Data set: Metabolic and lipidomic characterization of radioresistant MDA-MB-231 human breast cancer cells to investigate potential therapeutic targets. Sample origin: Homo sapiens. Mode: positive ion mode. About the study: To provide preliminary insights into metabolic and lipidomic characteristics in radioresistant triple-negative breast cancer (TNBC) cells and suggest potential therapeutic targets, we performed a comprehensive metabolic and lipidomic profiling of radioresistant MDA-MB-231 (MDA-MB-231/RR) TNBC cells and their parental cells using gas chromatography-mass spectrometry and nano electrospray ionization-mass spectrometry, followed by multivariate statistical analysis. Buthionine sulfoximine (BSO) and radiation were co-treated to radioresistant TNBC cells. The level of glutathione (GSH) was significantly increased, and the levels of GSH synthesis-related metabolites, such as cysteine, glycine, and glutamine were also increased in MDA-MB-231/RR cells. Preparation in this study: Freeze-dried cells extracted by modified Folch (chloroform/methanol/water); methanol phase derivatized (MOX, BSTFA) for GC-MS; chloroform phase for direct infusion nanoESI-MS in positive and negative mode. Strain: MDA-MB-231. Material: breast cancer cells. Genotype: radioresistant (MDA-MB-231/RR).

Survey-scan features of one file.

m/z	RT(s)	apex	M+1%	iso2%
832.8	18	3.2e4	-	-
759.7	18	2.9e4	-	-
1035.5	18	2.8e4	-	-
622.5	18	2.0e4	-	-
821.3	18	2.5e4	-	-
583.3	18	2.1e4	-	-
776.5	18	2.1e4	-	-
617.1	18	1.9e4	-	-
761.9	18	3.8e4	-	-
782.4	18	2.5e4	-	-
703.4	18	2.5e4	-	-
704.5	18	2.4e4	-	-
758.1	19	3.7e4	-	-
593.6	19	3.3e4	-	-
814.7	19	3.1e4	-	-
815.7	19	3.0e4	-	-
733.6	19	2.9e4	-	-
732.3	19	2.8e4	-	-
797.6	19	2.5e4	-	-
685.3	19	2.4e4	-	-
1034.2	19	2.3e4	-	-
822.3	19	2.2e4	-	-
896.7	19	2.4e4	-	-
826.3	19	2.2e4	-	-
811.7	19	2.2e4	-	-
686.5	19	2.1e4	-	-
703.6	19	2.7e4	-	-
733.0	19	2.6e4	-	-
621.7	19	2.3e4	-	-
718.5	19	2.1e4	-	-
763.2	19	1.9e4	-	-
734.5	19	2.8e4	-	-
833.1	19	2.7e4	-	-
828.9	19	2.3e4	-	-
827.0	19	2.0e4	-	-
1038.7	19	2.2e4	-	-
1044.2	19	2.0e4	-	-
688.0	19	1.9e4	-	-
1036.1	19	3.1e4	-	-
508.7	19	2.1e4	-	-
